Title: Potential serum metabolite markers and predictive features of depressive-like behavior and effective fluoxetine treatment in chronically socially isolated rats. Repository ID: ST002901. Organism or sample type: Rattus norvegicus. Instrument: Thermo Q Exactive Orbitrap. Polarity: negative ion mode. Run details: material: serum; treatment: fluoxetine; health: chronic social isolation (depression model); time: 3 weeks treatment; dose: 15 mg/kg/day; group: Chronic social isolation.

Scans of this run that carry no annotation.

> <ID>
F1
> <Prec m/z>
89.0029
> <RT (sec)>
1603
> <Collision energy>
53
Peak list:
71.0140 : 100
72.9933 : 17
87.0096 : 70
//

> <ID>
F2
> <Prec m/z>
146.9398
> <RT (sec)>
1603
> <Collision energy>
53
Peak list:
53.3718 : 3
61.9883 : 100
62.0648 : 3
66.2367 : 3
72.4034 : 3
89.0248 : 5
//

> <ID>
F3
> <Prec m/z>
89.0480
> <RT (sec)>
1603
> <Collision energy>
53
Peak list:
71.0140 : 100
72.9932 : 23
87.0093 : 57
//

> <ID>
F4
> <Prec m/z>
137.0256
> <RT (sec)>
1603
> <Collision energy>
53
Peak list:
53.2397 : 17
56.7732 : 18
59.3823 : 19
65.6116 : 21
69.8717 : 19
70.9656 : 18
93.0356 : 100
//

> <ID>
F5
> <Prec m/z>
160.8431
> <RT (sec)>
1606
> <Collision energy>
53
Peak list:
52.1321 : 6
81.8503 : 8
93.1391 : 9
111.7202 : 7
124.1868 : 8
141.4924 : 8
160.8430 : 100
//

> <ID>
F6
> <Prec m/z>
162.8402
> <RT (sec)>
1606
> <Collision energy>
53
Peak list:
50.9699 : 3
70.0781 : 4
73.9071 : 3
81.9316 : 3
128.0802 : 4
162.8403 : 100
//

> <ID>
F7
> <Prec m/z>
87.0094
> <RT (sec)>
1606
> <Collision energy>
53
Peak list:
60.4940 : 32
66.6592 : 37
67.5735 : 42
75.2664 : 38
87.0091 : 100
//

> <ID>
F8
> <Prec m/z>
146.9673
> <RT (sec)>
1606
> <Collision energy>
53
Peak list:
52.8112 : 3
61.9883 : 100
63.6322 : 3
70.5460 : 4
88.0838 : 4
89.0251 : 6
138.7139 : 4
//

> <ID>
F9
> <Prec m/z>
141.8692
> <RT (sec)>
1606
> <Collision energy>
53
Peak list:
71.2797 : 87
112.3097 : 100
//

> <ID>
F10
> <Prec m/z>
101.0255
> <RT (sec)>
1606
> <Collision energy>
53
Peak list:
68.7756 : 79
75.4607 : 95
83.2238 : 90
91.9733 : 100
//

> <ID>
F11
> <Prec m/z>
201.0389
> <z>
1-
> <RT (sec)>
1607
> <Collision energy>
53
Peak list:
50.9661 : 27
51.7694 : 29
57.1812 : 31
58.5084 : 37
64.2949 : 36
71.3482 : 34
89.0250 : 100
89.4885 : 37
125.4151 : 36
138.2400 : 35
188.2868 : 38
//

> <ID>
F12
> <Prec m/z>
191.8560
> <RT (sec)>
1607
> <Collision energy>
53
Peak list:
52.7143 : 61
52.8845 : 61
60.3003 : 62
61.9881 : 100
63.2997 : 86
//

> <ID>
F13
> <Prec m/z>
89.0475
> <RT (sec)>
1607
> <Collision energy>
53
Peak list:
71.0140 : 100
87.0094 : 78
//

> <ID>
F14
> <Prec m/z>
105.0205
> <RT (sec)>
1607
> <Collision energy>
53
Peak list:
54.0325 : 76
56.6643 : 83
58.7028 : 100
93.6834 : 99
//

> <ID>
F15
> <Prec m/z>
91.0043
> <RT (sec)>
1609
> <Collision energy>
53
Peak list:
50.1509 : 70
50.2226 : 81
52.4912 : 81
60.8842 : 100
64.6332 : 83
69.3930 : 97
71.4116 : 81
//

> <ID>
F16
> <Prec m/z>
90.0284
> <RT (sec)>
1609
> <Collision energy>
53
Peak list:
60.0435 : 6
76.5074 : 8
86.0985 : 7
88.3686 : 9
90.0285 : 100
//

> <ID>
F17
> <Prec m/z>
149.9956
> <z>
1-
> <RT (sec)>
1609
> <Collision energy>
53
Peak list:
64.9208 : 79
70.6938 : 84
93.5863 : 100
//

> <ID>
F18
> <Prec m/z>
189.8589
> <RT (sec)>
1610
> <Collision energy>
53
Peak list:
61.9884 : 86
143.8664 : 100
161.8770 : 66
177.9642 : 13
183.8477 : 14
//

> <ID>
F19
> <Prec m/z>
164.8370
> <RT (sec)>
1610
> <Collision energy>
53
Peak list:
96.0841 : 11
119.0545 : 12
120.0038 : 12
164.8369 : 100
//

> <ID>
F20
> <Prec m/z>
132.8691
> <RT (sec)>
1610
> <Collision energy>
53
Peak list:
57.6470 : 14
58.3021 : 14
74.6884 : 16
120.0871 : 17
132.8696 : 100
//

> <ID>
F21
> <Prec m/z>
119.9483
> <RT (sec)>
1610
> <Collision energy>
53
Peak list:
51.5382 : 12
55.3591 : 14
57.7353 : 15
61.6854 : 15
61.9882 : 100
69.5117 : 15
76.1304 : 15
//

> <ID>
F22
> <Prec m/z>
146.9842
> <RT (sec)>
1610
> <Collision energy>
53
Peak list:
54.2314 : 2
57.3069 : 2
61.9882 : 100
66.4670 : 2
72.1935 : 3
76.4142 : 3
83.2631 : 3
88.7329 : 3
89.0253 : 5
143.5153 : 3
//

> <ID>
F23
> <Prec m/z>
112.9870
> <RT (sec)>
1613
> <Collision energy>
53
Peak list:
56.4802 : 18
59.8141 : 22
68.9958 : 100
81.1274 : 20
109.9334 : 27
//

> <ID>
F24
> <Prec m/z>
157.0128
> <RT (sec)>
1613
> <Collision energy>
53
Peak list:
88.0219 : 17
89.0250 : 100
101.1326 : 17
128.1585 : 16
//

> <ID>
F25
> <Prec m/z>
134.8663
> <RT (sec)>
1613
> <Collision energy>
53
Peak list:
81.0145 : 16
119.0653 : 18
131.8923 : 25
134.8672 : 100
//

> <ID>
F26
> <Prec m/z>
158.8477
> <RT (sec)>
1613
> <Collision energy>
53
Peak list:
59.1761 : 39
88.1643 : 39
89.7459 : 40
91.9742 : 42
129.7019 : 48
150.6343 : 39
158.8477 : 100
//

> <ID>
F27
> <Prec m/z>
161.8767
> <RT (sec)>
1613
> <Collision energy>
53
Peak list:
50.0829 : 46
56.5596 : 47
62.7269 : 68
66.0425 : 47
96.1452 : 51
127.4594 : 51
138.4179 : 55
143.5769 : 60
143.8660 : 100
//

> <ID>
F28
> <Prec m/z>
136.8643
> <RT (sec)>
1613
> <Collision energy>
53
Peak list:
53.0050 : 29
63.9366 : 32
93.0355 : 100
94.0231 : 36
107.9053 : 41
131.0988 : 36
136.8639 : 83
//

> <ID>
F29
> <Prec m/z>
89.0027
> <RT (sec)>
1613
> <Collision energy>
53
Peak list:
71.0140 : 100
87.0096 : 71
//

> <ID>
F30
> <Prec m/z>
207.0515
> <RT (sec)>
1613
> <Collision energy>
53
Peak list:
62.0986 : 81
66.4251 : 75
128.8647 : 94
133.1050 : 100
174.2114 : 90
//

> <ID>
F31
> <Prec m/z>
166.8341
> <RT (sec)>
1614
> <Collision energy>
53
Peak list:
57.4235 : 75
59.7328 : 82
63.1290 : 94
80.5065 : 81
85.6416 : 82
125.0489 : 100
130.2376 : 89
148.7516 : 86
//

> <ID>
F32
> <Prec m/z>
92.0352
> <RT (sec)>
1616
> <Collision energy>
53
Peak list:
55.8267 : 12
61.1852 : 12
64.2147 : 13
87.8366 : 13
92.0351 : 100
//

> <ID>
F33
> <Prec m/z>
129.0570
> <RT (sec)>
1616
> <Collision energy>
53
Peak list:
63.9551 : 62
65.0766 : 59
84.9435 : 100
129.0571 : 76
//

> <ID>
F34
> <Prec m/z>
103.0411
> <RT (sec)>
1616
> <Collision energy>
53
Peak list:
50.0367 : 67
59.0139 : 66
73.0293 : 99
103.0410 : 100
//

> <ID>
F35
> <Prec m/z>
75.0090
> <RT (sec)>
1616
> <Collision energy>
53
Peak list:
55.7644 : 17
62.6250 : 16
75.0090 : 100
//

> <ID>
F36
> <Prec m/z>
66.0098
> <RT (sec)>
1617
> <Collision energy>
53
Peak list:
55.5848 : 5
55.6258 : 5
59.0164 : 5
66.0098 : 100
//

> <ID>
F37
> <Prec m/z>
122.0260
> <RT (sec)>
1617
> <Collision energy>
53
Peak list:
61.9882 : 100
90.0776 : 47
92.0026 : 41
94.0306 : 49
//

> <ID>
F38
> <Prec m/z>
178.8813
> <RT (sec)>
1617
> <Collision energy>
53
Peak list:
51.0334 : 54
57.9756 : 100
70.0816 : 56
132.8998 : 73
178.8815 : 70
//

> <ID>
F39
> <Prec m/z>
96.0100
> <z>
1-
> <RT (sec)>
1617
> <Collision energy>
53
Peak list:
52.5470 : 89
52.9774 : 94
54.0544 : 86
60.5217 : 85
65.2001 : 89
70.6909 : 100
75.4495 : 91
//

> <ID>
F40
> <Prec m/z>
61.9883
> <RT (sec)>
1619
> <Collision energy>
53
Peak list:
61.9882 : 100
//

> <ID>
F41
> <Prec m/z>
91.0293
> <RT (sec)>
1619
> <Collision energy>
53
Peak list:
52.5898 : 42
60.1353 : 44
91.0293 : 100
//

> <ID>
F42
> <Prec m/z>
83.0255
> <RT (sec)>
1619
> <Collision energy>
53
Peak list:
54.8555 : 27
58.6039 : 28
60.1080 : 29
64.9253 : 28
83.0255 : 100
//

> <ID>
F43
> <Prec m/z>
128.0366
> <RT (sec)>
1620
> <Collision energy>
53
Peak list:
79.7055 : 92
87.4299 : 88
91.5020 : 92
95.9817 : 100
124.2369 : 87
//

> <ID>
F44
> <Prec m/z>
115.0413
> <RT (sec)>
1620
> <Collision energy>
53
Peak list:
59.6558 : 92
60.8422 : 81
61.3695 : 81
66.0590 : 87
72.0425 : 100
98.2313 : 92
110.9378 : 94
//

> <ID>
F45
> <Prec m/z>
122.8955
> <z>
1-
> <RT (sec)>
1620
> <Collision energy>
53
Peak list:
53.8904 : 70
54.3982 : 78
59.5311 : 86
61.4792 : 81
66.5932 : 81
70.1200 : 78
91.5024 : 81
105.3162 : 82
110.7009 : 100
//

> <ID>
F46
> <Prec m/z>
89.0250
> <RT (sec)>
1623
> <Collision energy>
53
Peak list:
71.0139 : 3
87.0094 : 2
89.0251 : 100
//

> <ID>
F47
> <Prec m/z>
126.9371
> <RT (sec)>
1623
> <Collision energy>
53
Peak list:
54.4818 : 23
60.8777 : 23
82.9465 : 100
87.2261 : 23
96.2961 : 25
101.9548 : 30
//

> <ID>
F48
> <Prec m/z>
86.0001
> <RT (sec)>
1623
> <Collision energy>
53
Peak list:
58.5136 : 25
65.3868 : 25
76.8692 : 34
86.0001 : 100
//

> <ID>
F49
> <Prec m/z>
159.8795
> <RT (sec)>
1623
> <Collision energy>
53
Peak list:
51.0292 : 49
51.2947 : 55
52.6265 : 55
67.3621 : 57
80.1568 : 63
105.7843 : 60
116.7742 : 75
141.8701 : 100
147.5604 : 72
157.4892 : 57
159.8802 : 91
//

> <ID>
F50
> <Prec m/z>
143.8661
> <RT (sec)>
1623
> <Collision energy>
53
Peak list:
64.0538 : 86
68.9746 : 74
118.9069 : 93
143.8661 : 100
//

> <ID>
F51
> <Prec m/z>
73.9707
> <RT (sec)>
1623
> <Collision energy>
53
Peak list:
55.2658 : 80
56.5759 : 100
56.9967 : 75
57.2488 : 81
57.9763 : 74
58.3906 : 81
59.0594 : 84
61.7815 : 79
65.3435 : 83
//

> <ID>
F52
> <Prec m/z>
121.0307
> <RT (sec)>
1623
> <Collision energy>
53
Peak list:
72.2960 : 21
103.0538 : 25
121.0309 : 100
//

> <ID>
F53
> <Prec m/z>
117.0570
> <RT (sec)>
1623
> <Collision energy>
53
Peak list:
70.9836 : 24
73.9535 : 26
90.8937 : 22
99.9269 : 100
//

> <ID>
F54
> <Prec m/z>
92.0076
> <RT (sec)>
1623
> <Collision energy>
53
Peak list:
61.0751 : 100
71.9493 : 97
78.0282 : 96
//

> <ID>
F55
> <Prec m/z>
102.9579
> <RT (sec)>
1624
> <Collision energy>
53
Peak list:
55.0015 : 43
57.0344 : 59
57.0707 : 46
59.0136 : 100
93.9450 : 64
//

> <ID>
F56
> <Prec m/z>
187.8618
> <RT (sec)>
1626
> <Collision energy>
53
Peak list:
54.0604 : 4
61.9882 : 100
141.8695 : 95
159.8796 : 61
187.8613 : 13
//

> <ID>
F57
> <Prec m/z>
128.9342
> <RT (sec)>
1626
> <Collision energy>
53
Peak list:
50.7882 : 75
55.5818 : 73
70.5676 : 78
94.8386 : 92
110.7894 : 100
112.5375 : 100
117.7956 : 85
//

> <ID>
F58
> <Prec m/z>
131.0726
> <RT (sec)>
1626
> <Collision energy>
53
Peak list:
61.6854 : 49
64.9685 : 54
70.3262 : 55
71.1360 : 50
71.4855 : 51
75.0742 : 53
85.0662 : 100
//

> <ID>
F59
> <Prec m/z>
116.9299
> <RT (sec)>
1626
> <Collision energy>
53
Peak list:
60.1646 : 18
65.3350 : 22
69.2836 : 21
71.0506 : 19
99.9268 : 100
116.9300 : 59
//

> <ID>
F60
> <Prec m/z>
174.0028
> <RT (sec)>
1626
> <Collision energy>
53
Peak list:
57.6582 : 18
61.9394 : 16
61.9883 : 100
74.4750 : 18
77.7498 : 20
80.8327 : 17
135.2256 : 20
141.5730 : 29
167.5483 : 22
//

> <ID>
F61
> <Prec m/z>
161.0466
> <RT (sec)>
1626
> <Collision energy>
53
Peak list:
59.1194 : 84
110.8119 : 93
136.8903 : 90
142.8696 : 100
//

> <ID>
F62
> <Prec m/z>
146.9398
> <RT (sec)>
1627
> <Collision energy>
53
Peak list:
51.6929 : 3
60.6245 : 3
61.9882 : 100
64.4748 : 3
64.6367 : 3
69.8219 : 3
79.3280 : 3
87.7545 : 3
101.1758 : 4
102.3315 : 3
108.3499 : 4
144.4925 : 4
//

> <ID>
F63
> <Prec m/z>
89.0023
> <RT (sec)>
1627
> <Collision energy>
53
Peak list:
71.0139 : 100
87.0095 : 61
//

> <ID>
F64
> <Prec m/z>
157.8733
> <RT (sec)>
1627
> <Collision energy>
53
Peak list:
57.9755 : 100
63.7426 : 24
117.3640 : 28
147.8593 : 26
//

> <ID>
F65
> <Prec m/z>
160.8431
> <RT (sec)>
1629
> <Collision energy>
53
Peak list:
50.5515 : 3
52.7495 : 3
55.3498 : 3
55.4605 : 3
68.6004 : 4
92.4176 : 4
107.1997 : 4
160.8432 : 100
//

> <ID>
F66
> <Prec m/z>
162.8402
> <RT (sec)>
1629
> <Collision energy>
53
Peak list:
62.5412 : 4
63.1587 : 3
124.4682 : 5
162.8403 : 100
//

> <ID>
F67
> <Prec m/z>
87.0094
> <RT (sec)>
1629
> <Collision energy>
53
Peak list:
68.1861 : 46
73.9949 : 48
74.1552 : 45
84.6619 : 47
87.0097 : 100
//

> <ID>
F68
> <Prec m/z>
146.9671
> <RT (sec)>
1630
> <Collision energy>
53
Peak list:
61.9883 : 100
90.1128 : 4
102.0184 : 4
116.8648 : 3
//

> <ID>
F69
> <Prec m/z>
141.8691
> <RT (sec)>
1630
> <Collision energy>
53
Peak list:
62.9457 : 86
77.8839 : 70
118.9339 : 77
141.8705 : 100
//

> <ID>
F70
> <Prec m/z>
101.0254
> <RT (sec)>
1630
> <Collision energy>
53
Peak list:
70.4634 : 100
79.6594 : 94
//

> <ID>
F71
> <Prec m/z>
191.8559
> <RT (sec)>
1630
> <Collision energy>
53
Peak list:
51.4830 : 53
61.9884 : 100
62.8697 : 51
66.8073 : 69
70.3388 : 65
80.7640 : 66
96.1885 : 75
107.1988 : 67
110.1474 : 70
125.1003 : 63
150.5411 : 77
//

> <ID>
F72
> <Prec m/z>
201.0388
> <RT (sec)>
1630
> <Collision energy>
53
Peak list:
58.8465 : 70
60.6070 : 66
63.0023 : 65
74.8017 : 65
89.0249 : 100
150.2969 : 80
//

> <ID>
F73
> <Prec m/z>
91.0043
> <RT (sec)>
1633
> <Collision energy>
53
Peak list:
57.5971 : 83
60.9878 : 93
75.7998 : 100
//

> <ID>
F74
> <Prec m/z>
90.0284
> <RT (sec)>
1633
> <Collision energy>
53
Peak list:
51.3910 : 7
56.9336 : 8
57.5079 : 6
66.5478 : 7
72.1751 : 7
88.0690 : 7
90.0285 : 100
//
